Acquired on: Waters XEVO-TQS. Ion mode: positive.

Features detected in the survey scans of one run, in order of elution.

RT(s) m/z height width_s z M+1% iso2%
536 173.402 3.3e6 28 - - -
536 172.826 3.3e6 37 - - -
536 177.882 2.7e6 12 - - -
536 180.314 2.2e6 14 - - -
536 110.869 1.7e6 8 - - -
537 88.851 2.8e6 16 - - -
537 162.137 2.2e6 12 - - -
537 289.059 2.1e6 18 - - -
537 135.063 2.0e6 8 - - -
538 202.972 3.2e6 20 - - -
538 175.386 2.8e6 7 - - -
538 147.416 2.7e6 16 - - -
538 161.945 2.4e6 10 - - -
538 272.546 2.3e6 10 - - -
538 132.503 2.2e6 5 - - -
539 164.249 3.6e6 19 - - -
539 256.737 3.3e6 27 - - -
539 173.466 3.1e6 53 - - -
539 142.679 2.8e6 19 - - -
539 143.063 2.2e6 10 - - -
540 174.298 3.0e6 42 - - -
540 178.138 2.6e6 12 - - -
540 142.423 2.6e6 14 - - -
540 130.070 2.5e6 19 - - -
540 150.360 2.1e6 13 - - -
540 116.501 2.0e6 7 - - -
540 102.676 2.0e6 11 - - -
541 138.391 3.1e6 11 - - -
541 178.970 2.8e6 15 - - -
541 192.795 2.7e6 12 - - -
541 176.218 2.4e6 8 - - -
541 173.146 2.3e6 16 - - -
541 207.069 2.3e6 10 - - -
541 172.634 2.2e6 8 - - -
542 133.143 3.2e6 23 - - -
542 142.743 2.7e6 44 - - -
542 178.906 2.6e6 16 - - -
542 195.164 1.9e6 21 - - -
542 207.005 1.7e6 7 - - -
543 129.750 3.1e6 18 - - -
543 228.958 2.5e6 7 - - -
543 227.358 2.4e6 7 - - -
544 173.018 3.6e6 11 - - -
544 288.995 2.6e6 16 - - -
545 191.579 3.0e6 9 - - -
545 194.780 2.7e6 29 - - -
545 117.141 2.5e6 14 - - -
545 138.007 2.3e6 6 - - -
545 147.928 2.3e6 28 - - -
545 229.022 2.1e6 7 - - -
545 89.107 2.0e6 5 - - -
545 272.738 2.0e6 18 - - -
546 164.121 3.0e6 38 - - -
546 194.844 2.1e6 14 - - -
546 133.591 1.7e6 11 - - -
546 179.098 1.7e6 6 - - -
547 175.706 3.5e6 59 - - -
547 173.082 2.4e6 37 - - -
547 129.878 2.3e6 9 - - -
547 137.815 2.2e6 12 - - -
547 89.043 2.1e6 14 - - -
547 228.702 2.0e6 6 - - -
547 148.056 1.8e6 20 - - -
548 272.802 2.6e6 13 - - -
548 135.127 2.5e6 14 - - -
548 174.234 2.4e6 18 - - -
549 129.686 3.1e6 10 - - -
549 195.100 2.7e6 16 - - -
549 173.402 2.5e6 35 - - -
549 159.385 2.0e6 9 - - -
549 288.419 1.9e6 12 - - -
550 195.036 3.0e6 28 - - -
550 288.611 2.8e6 36 - - -
550 206.941 2.7e6 6 - - -
550 183.771 2.2e6 13 - - -
551 190.171 2.8e6 11 - - -
551 142.871 2.7e6 28 - - -
551 134.743 2.1e6 15 - - -
551 147.992 1.8e6 13 - - -
551 179.162 1.7e6 9 - - -
552 119.510 3.4e6 27 - - -
552 119.574 3.1e6 16 - - -
552 148.312 3.0e6 25 - - -
552 129.814 2.6e6 19 - - -
552 175.642 2.5e6 11 - - -
552 131.671 2.5e6 9 - - -
552 257.121 2.1e6 9 - - -
552 226.590 1.9e6 17 - - -
553 172.762 2.8e6 13 - - -
553 135.063 2.7e6 12 - - -
553 110.805 1.9e6 15 - - -
553 161.689 1.9e6 8 - - -
553 173.274 1.9e6 11 - - -
553 110.997 1.8e6 21 - - -
553 288.675 1.7e6 10 - - -
554 256.865 3.5e6 63 - - -
554 130.262 3.2e6 28 - - -
554 288.803 2.6e6 6 - - -
554 137.751 2.5e6 13 - - -
554 206.685 2.4e6 7 - - -
554 131.863 2.1e6 12 - - -
555 88.787 2.2e6 45 - - -
555 193.051 1.7e6 8 - - -
555 133.975 1.6e6 10 - - -
556 256.545 2.6e6 23 - - -
556 125.014 2.6e6 12 - - -
556 88.595 2.3e6 16 - - -
556 191.451 2.3e6 8 - - -
556 134.807 2.3e6 25 - - -
556 178.970 2.0e6 14 - - -
556 289.059 1.8e6 10 - - -
556 315.813 1.6e6 12 - - -
557 189.531 3.4e6 50 - - -
557 89.107 2.6e6 7 - - -
557 120.406 2.5e6 21 - - -
557 172.698 2.5e6 9 - - -
557 134.551 2.3e6 13 - - -
557 159.769 2.1e6 11 - - -
557 177.882 1.8e6 6 - - -
558 139.159 2.8e6 30 - - -
558 190.235 2.4e6 14 - - -
558 147.864 2.2e6 24 - - -
558 206.813 2.2e6 9 - - -
558 137.559 2.1e6 18 - - -
559 131.799 2.9e6 8 - - -
559 161.369 2.5e6 19 - - -
559 218.333 2.5e6 22 - - -
559 143.127 2.0e6 9 - - -
559 131.991 1.7e6 7 - - -
560 194.716 2.5e6 18 - - -
560 120.470 2.4e6 14 - - -
560 124.822 2.1e6 16 - - -
561 173.146 2.5e6 13 - - -
561 164.377 2.4e6 7 - - -
561 132.055 1.8e6 4 - - -
562 226.974 3.2e6 40 - - -
562 88.915 3.0e6 10 - - -
562 147.544 2.7e6 5 - - -
562 147.672 2.6e6 8 - - -
562 191.643 2.4e6 23 - - -
562 176.218 2.4e6 20 - - -
562 176.090 2.2e6 24 - - -
562 98.324 2.1e6 12 - - -
562 172.634 2.1e6 10 - - -
562 130.070 2.0e6 12 - - -
562 142.679 1.9e6 6 - - -
562 178.138 1.8e6 8 - - -
562 207.069 1.6e6 8 - - -
563 147.416 2.7e6 12 - - -
563 189.595 2.6e6 36 - - -
563 137.687 2.2e6 5 - - -
563 288.867 1.7e6 9 - - -
563 115.029 1.6e6 16 - - -
563 147.480 1.6e6 10 - - -
564 149.464 2.6e6 22 - - -
564 256.801 2.6e6 39 - - -
564 162.137 2.4e6 12 - - -
564 138.455 2.3e6 25 - - -
564 131.479 2.0e6 10 - - -
564 88.723 2.0e6 30 - - -
564 274.850 1.6e6 9 - - -
564 217.629 1.4e6 7 - - -
565 206.877 2.5e6 5 - - -
565 129.750 2.3e6 8 - - -
565 161.433 1.7e6 9 - - -
566 256.353 2.0e6 12 - - -
566 203.036 2.0e6 7 - - -
566 216.413 1.8e6 18 - - -
567 162.009 2.0e6 7 - - -
569 173.530 2.8e6 24 - - -
569 219.294 2.3e6 14 - - -
569 257.121 2.1e6 20 - - -
569 206.941 2.0e6 10 - - -
569 288.931 1.9e6 5 - - -
569 119.446 1.5e6 11 - - -
570 218.077 2.3e6 8 - - -
570 133.847 1.9e6 8 - - -
571 257.057 2.6e6 7 - - -
571 121.174 2.4e6 16 - - -
571 202.908 2.3e6 8 - - -
571 161.817 2.3e6 20 - - -
571 75.346 2.3e6 6 - - -
571 137.623 2.1e6 20 - - -
571 226.590 2.0e6 21 - - -
571 226.654 2.0e6 11 - - -
571 134.487 2.0e6 12 - - -
571 194.844 1.7e6 22 - - -
572 138.135 2.8e6 14 - - -
572 256.673 2.3e6 8 - - -
572 143.127 2.2e6 11 - - -
572 110.741 2.0e6 21 - - -
572 137.687 1.9e6 17 - - -
572 256.289 1.9e6 15 - - -
572 283.043 1.5e6 9 - - -
572 238.879 1.5e6 10 - - -
573 288.803 2.7e6 15 - - -
573 288.995 2.6e6 8 - - -
573 256.737 2.6e6 22 - - -
573 217.821 1.9e6 8 - - -
573 228.830 1.8e6 6 - - -
